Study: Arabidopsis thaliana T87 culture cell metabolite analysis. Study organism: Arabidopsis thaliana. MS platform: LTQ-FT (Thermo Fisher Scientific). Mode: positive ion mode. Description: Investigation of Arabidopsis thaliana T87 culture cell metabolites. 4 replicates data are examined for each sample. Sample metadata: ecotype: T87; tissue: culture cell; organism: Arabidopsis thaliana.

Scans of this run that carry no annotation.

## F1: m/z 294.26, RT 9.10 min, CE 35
{"data": [[249.02, 100], [250.05, 10]]}

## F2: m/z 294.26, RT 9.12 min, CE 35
{"data": [[249.03, 100], [250.10, 11]]}

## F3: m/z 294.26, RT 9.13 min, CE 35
{"data": [[249.02, 100], [250.08, 11]]}

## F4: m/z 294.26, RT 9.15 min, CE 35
{"data": [[249.04, 100], [250.07, 10]]}

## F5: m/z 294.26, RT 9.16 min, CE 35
{"data": [[249.07, 100], [250.03, 11]]}

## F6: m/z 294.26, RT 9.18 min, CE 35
{"data": [[249.03, 100], [250.06, 10]]}

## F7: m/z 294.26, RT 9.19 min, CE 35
{"data": [[249.05, 100], [250.10, 8]]}

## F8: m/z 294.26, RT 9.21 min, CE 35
{"data": [[249.08, 100], [250.09, 9]]}

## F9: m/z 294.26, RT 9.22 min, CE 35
{"data": [[249.05, 100], [250.08, 10]]}

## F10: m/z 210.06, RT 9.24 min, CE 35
{"data": [[174.97, 8], [192.85, 100], [193.92, 5]]}

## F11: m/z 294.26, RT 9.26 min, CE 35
{"data": [[249.05, 100], [250.12, 9]]}

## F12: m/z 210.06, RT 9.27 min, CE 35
{"data": [[174.93, 8], [192.90, 100], [193.89, 6]]}

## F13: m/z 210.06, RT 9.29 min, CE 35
{"data": [[174.90, 9], [192.87, 100], [194.01, 6]]}

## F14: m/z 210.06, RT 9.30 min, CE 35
{"data": [[174.96, 8], [192.84, 100], [193.87, 6]]}

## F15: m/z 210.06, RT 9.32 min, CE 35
{"data": [[174.91, 8], [192.92, 100], [193.99, 6]]}

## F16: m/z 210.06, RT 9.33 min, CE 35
{"data": [[174.96, 9], [192.85, 100], [193.93, 6]]}

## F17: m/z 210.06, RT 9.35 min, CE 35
{"data": [[174.93, 9], [192.93, 100], [193.89, 6]]}

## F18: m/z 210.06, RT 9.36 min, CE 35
{"data": [[174.94, 8], [192.84, 100], [193.97, 6]]}

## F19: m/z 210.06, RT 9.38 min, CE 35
{"data": [[174.94, 7], [192.91, 100], [194.02, 5]]}

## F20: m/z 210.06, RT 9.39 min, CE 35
{"data": [[174.96, 8], [192.92, 100], [193.99, 6]]}

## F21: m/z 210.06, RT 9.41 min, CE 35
{"data": [[174.93, 9], [192.90, 100], [193.98, 6]]}

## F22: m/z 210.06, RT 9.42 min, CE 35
{"data": [[174.92, 8], [192.93, 100], [193.99, 5]]}

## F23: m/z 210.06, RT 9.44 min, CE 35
{"data": [[174.94, 9], [192.87, 100], [193.99, 5]]}

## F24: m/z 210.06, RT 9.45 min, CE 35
{"data": [[174.90, 8], [192.91, 100], [193.98, 5]]}

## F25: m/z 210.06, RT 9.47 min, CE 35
{"data": [[174.94, 8], [192.87, 100], [194.02, 6]]}

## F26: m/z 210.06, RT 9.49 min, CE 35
{"data": [[174.95, 9], [192.91, 100], [193.90, 6]]}

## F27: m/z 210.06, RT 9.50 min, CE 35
{"data": [[175.03, 9], [192.84, 100], [193.85, 5]]}

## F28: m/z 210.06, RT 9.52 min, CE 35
{"data": [[174.94, 9], [192.88, 100], [193.89, 5]]}

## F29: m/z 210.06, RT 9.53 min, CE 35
{"data": [[174.97, 8], [192.90, 100], [194.01, 6]]}

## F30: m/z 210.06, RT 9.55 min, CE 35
{"data": [[174.93, 9], [192.90, 100], [194.04, 6]]}

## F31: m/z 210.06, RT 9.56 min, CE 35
{"data": [[174.98, 8], [192.87, 100], [193.91, 5]]}

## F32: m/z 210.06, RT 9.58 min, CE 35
{"data": [[174.92, 8], [192.93, 100], [193.98, 6]]}

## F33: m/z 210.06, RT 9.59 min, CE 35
{"data": [[174.93, 8], [192.94, 100], [194.00, 6]]}

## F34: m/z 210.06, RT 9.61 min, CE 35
{"data": [[174.97, 8], [192.89, 100], [193.88, 5]]}

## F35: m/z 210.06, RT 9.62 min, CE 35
{"data": [[174.99, 9], [192.87, 100], [193.98, 5]]}

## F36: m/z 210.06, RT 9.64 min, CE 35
{"data": [[174.92, 8], [192.91, 100], [193.93, 6]]}

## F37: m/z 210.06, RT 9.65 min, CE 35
{"data": [[175.10, 8], [192.84, 100], [193.91, 6]]}

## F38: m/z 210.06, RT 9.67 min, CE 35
{"data": [[174.90, 9], [192.91, 100], [194.02, 6]]}

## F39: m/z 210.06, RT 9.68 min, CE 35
{"data": [[174.98, 8], [192.86, 100], [194.02, 5]]}

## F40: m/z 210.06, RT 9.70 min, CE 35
{"data": [[175.00, 8], [192.84, 100], [193.92, 6]]}
